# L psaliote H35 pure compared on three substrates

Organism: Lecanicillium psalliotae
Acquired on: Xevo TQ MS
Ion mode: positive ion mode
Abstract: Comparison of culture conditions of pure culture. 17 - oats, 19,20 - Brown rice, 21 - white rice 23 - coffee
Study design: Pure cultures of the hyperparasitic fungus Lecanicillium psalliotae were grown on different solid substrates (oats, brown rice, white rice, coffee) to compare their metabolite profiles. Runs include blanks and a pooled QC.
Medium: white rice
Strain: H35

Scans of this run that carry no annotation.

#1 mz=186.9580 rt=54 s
87.0035 ... 61
91.0008 ... 59
100.9698 ... 70
101.0226 ... 75
102.0122 ... 120
103.0539 ... 83
121.0103 ... 63
127.0331 ... 72
128.0294 ... 337
130.9887 ... 107
145.0073 ... 62
146.0128 ... 115
146.0410 ... 999
147.0438 ... 97
147.9768 ... 105
148.0760 ... 69
158.0988 ... 142
164.0493 ... 62

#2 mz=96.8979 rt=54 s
96.0450 ... 999
97.0521 ... 777

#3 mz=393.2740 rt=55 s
53.9250 ... 459
127.8957 ... 451
133.0348 ... 918
143.8474 ... 540
161.8361 ... 596
209.1190 ... 967
252.8292 ... 411
257.9797 ... 435
264.9964 ... 524
293.1650 ... 419
311.1609 ... 561
312.1732 ... 484
313.1996 ... 572
313.9778 ... 459
338.9367 ... 809
350.8779 ... 516
351.0226 ... 500
378.8880 ... 999

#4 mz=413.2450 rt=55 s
217.0245 ... 225
229.0069 ... 168
245.2212 ... 225
268.9732 ... 191
290.8416 ... 172
325.1998 ... 195
326.8685 ... 184
331.9661 ... 202
334.8334 ... 225
349.0517 ... 310
351.0495 ... 531
353.2274 ... 268
355.2419 ... 999
373.2484 ... 291
395.0504 ... 341
395.2314 ... 184
395.9172 ... 321
396.2699 ... 283

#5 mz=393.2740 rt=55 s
244.1553 ... 524
245.8077 ... 363
257.8835 ... 387
260.2108 ... 999
263.0886 ... 637
264.1133 ... 314
277.8517 ... 814
309.1478 ... 355
313.3304 ... 387
331.0881 ... 411
338.9276 ... 899
339.1925 ... 975
347.0175 ... 395
349.0571 ... 838
351.0692 ... 363
354.2160 ... 411
355.1505 ... 443
355.1892 ... 314

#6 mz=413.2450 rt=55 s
245.2221 ... 436
245.8379 ... 362
268.9461 ... 402
292.9120 ... 402
305.3416 ... 557
310.8893 ... 302
327.2079 ... 275
329.0914 ... 329
332.8319 ... 288
334.8364 ... 577
338.9201 ... 271
338.9341 ... 299
347.8737 ... 443
353.2242 ... 999
355.2449 ... 764
371.2267 ... 590
396.2686 ... 402
406.7723 ... 322

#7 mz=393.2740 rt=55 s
125.9571 ... 342
149.0191 ... 221
244.9417 ... 215
272.9021 ... 270
284.8685 ... 302
301.1773 ... 242
309.1526 ... 235
334.1534 ... 295
338.9259 ... 999
338.9405 ... 712
342.1615 ... 450
349.0688 ... 436
350.8788 ... 232
354.2107 ... 209
354.2298 ... 221
355.2159 ... 322
356.1896 ... 228
358.0166 ... 242

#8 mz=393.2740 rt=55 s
176.9594 ... 362
259.2397 ... 338
279.9160 ... 346
294.9243 ... 320
301.8432 ... 999
310.3418 ... 291
311.1680 ... 677
312.9377 ... 394
313.2000 ... 354
315.8462 ... 645
329.0103 ... 370
330.1941 ... 299
334.9520 ... 346
338.9306 ... 502
340.9170 ... 346
353.2214 ... 378
375.0320 ... 386
376.2411 ... 323

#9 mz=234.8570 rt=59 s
117.0850 ... 100
132.0578 ... 68
150.9639 ... 86
161.0560 ... 47
164.9868 ... 58
166.9599 ... 123
176.9557 ... 145
179.1083 ... 82
179.1158 ... 45
181.0487 ... 68
192.9707 ... 57
193.9276 ... 45
194.9398 ... 219
194.9571 ... 999
195.2471 ... 44
195.9570 ... 107
197.0365 ... 94
206.0911 ... 80

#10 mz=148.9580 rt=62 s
60.9075 ... 51
78.9961 ... 267
86.0193 ... 149
88.9826 ... 488
89.0476 ... 61
102.0132 ... 52
107.0872 ... 42
114.9424 ... 83
118.0455 ... 55
121.0289 ... 174
122.0762 ... 55
130.0087 ... 999
131.0129 ... 69
131.8316 ... 76
131.9408 ... 45

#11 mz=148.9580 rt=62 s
62.0188 ... 21
78.9978 ... 192
86.0192 ... 119
88.9826 ... 273
93.0345 ... 62
97.0109 ... 23
102.0135 ... 38
105.0346 ... 41
106.9663 ... 87
120.0228 ... 25
121.0306 ... 37
122.0673 ... 27
130.0087 ... 999
131.0124 ... 36
134.0059 ... 31
136.0084 ... 56

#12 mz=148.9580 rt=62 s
60.9886 ... 24
65.0387 ... 43
78.9971 ... 168
81.0027 ... 39
86.0180 ... 274
88.9818 ... 290
93.0334 ... 70
102.0122 ... 111
103.0164 ... 45
106.9919 ... 61
121.0290 ... 61
121.0958 ... 27
123.0431 ... 36
126.0471 ... 34
130.0076 ... 999
131.0014 ... 25
131.0145 ... 82
134.0932 ... 25

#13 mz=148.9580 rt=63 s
60.0799 ... 57
60.9881 ... 37
78.9992 ... 380
86.0201 ... 121
88.9813 ... 420
93.0323 ... 51
102.0144 ... 102
102.0218 ... 24
105.0686 ... 25
121.0282 ... 60
122.0628 ... 20
130.0092 ... 999
131.0024 ... 22

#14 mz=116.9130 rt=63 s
59.0726 ... 205
61.0131 ... 212
88.0743 ... 107
91.0511 ... 171
100.9963 ... 137
102.0157 ... 999
115.0518 ... 137
115.0595 ... 150

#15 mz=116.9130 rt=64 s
61.0159 ... 567
77.0428 ... 94
102.0134 ... 999
115.0589 ... 439

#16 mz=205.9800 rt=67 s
120.9518 ... 225
120.9914 ... 76
122.9700 ... 76
132.0432 ... 105
138.9680 ... 309
140.9649 ... 121
144.0459 ... 152
146.9692 ... 103
147.9724 ... 84
156.9783 ... 164
159.0363 ... 69
164.9816 ... 632
166.9606 ... 999
168.0851 ... 105
168.9503 ... 162
169.0163 ... 109
169.0586 ... 150
188.0309 ... 150

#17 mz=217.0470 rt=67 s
70.9597 ... 344
103.0217 ... 324
105.0184 ... 165
116.9779 ... 999
130.9792 ... 184
133.9303 ... 381
141.0062 ... 299
155.0300 ... 312
160.0018 ... 585
163.0939 ... 439
176.0664 ... 204
184.0212 ... 172
199.0554 ... 242
199.9248 ... 229
201.0224 ... 154
201.0381 ... 626
201.0520 ... 301
202.0450 ... 244

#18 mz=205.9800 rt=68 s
107.0916 ... 245
126.9570 ... 206
132.0448 ... 451
138.9640 ... 564
146.9720 ... 888
148.9462 ... 260
158.9635 ... 236
160.0356 ... 206
164.9759 ... 343
164.9885 ... 201
166.9568 ... 999
169.0079 ... 292
169.0217 ... 257
187.0199 ... 282
188.0288 ... 842
188.0404 ... 235
189.0332 ... 235
190.9974 ... 240

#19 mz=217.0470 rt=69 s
92.9009 ... 223
126.0646 ... 257
133.0008 ... 374
133.9291 ... 312
147.0465 ... 324
152.9962 ... 207
154.8985 ... 999
158.0015 ... 279
158.9991 ... 307
160.9067 ... 335
161.0608 ... 301
174.9817 ... 424
177.0558 ... 307
183.0270 ... 223
183.9339 ... 307
199.9328 ... 229
200.0671 ... 212
203.0690 ... 383

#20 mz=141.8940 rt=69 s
60.9865 ... 187
61.0320 ... 43
77.9395 ... 23
100.9597 ... 41
101.9838 ... 23
102.0139 ... 999
120.0250 ... 126
124.9238 ... 33

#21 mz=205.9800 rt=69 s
137.0058 ... 170
138.0176 ... 687
138.9546 ... 208
138.9643 ... 946
144.0438 ... 623
146.9683 ... 417
147.0057 ... 352
156.9699 ... 419
160.0340 ... 264
161.0553 ... 164
164.9030 ... 182
164.9801 ... 611
166.9592 ... 999
168.9475 ... 258
186.9568 ... 176
188.0186 ... 180
188.0321 ... 564
189.0319 ... 223

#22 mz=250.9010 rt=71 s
72.9391 ... 147
116.9670 ... 180
124.9831 ... 130
148.1226 ... 158
148.9102 ... 130
160.9624 ... 669
161.9662 ... 133
176.9642 ... 140
178.9698 ... 241
187.0593 ... 176
190.9753 ... 194
192.9885 ... 352
204.9522 ... 999
205.0190 ... 162
205.9966 ... 126
215.0288 ... 126
222.9603 ... 349
232.9251 ... 363

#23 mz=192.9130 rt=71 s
72.9411 ... 458
87.0052 ... 264
91.0565 ... 311
108.0563 ... 201
113.9689 ... 999
118.9730 ... 618
132.9604 ... 264
132.9846 ... 500
136.9876 ... 576
146.9752 ... 450
148.9880 ... 299
154.9684 ... 291
155.0309 ... 583
158.0087 ... 333
164.1108 ... 506
174.0088 ... 300
174.1482 ... 270
176.9512 ... 839

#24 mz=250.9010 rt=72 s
71.0856 ... 290
111.0348 ... 255
118.9931 ... 154
150.9087 ... 259
154.9812 ... 322
160.9573 ... 175
168.9941 ... 189
178.9752 ... 301
192.9807 ... 664
193.9063 ... 168
194.9567 ... 279
194.9715 ... 383
204.9505 ... 999
211.0006 ... 189
222.9627 ... 399
233.9889 ... 180
234.1883 ... 189
236.0540 ... 206

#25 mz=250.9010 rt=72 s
160.9617 ... 454
186.9021 ... 183
187.0515 ... 240
187.0829 ... 161
191.0237 ... 214
192.9716 ... 232
192.9974 ... 453
193.0147 ... 172
194.9047 ... 217
194.9521 ... 240
194.9700 ... 343
194.9847 ... 150
204.9533 ... 999
211.0022 ... 170
220.9871 ... 223
222.9582 ... 251
233.0429 ... 226
235.0145 ... 189

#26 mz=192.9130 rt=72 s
100.9634 ... 130
118.9738 ... 456
131.0255 ... 149
135.0040 ... 171
136.9865 ... 999
138.0587 ... 109
146.9750 ... 491
147.0037 ... 143
150.9675 ... 116
151.9632 ... 109
152.9714 ... 140
154.0061 ... 140
154.9953 ... 210
155.0287 ... 186
159.0262 ... 192
175.0185 ... 189
176.9562 ... 165
177.0541 ... 109

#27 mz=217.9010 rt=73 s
134.9714 ... 280
135.0067 ... 132
138.9628 ... 145
149.0017 ... 224
150.9626 ... 134
151.0752 ... 125
155.0270 ... 181
157.0470 ... 119
157.9589 ... 296
160.9141 ... 148
165.0561 ... 125
175.0095 ... 165
175.0569 ... 326
178.9603 ... 999
183.9285 ... 201
184.0266 ... 240
189.0853 ... 300
204.0332 ... 308

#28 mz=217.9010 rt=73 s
105.0148 ... 171
132.9516 ... 184
134.9630 ... 251
134.9740 ... 286
135.0021 ... 280
135.0164 ... 251
136.9894 ... 235
150.9651 ... 224
155.0368 ... 271
163.0049 ... 214
168.0816 ... 251
178.9584 ... 999
179.0065 ... 177
179.9597 ... 486
183.9331 ... 226
184.9447 ... 445
199.0207 ... 399
204.1631 ... 181

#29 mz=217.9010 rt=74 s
101.9685 ... 103
106.9732 ... 103
116.9944 ... 124
125.0281 ... 197
134.9723 ... 208
135.0053 ... 486
163.0021 ... 507
175.0202 ... 157
176.0320 ... 103
176.9795 ... 103
178.9599 ... 999
178.9951 ... 136
179.1107 ... 182
183.9352 ... 406
194.9466 ... 161
201.0475 ... 372
204.0232 ... 242
205.9982 ... 257

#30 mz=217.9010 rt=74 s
92.0517 ... 139
134.9732 ... 179
138.9642 ... 245
146.9635 ... 125
148.9512 ... 232
150.9596 ... 136
155.0198 ... 139
162.0103 ... 116
164.9778 ... 127
176.9788 ... 152
178.9596 ... 999
179.0229 ... 170
179.9606 ... 125
186.0193 ... 208
199.0199 ... 125
201.0467 ... 134
201.0779 ... 133
204.0275 ... 396
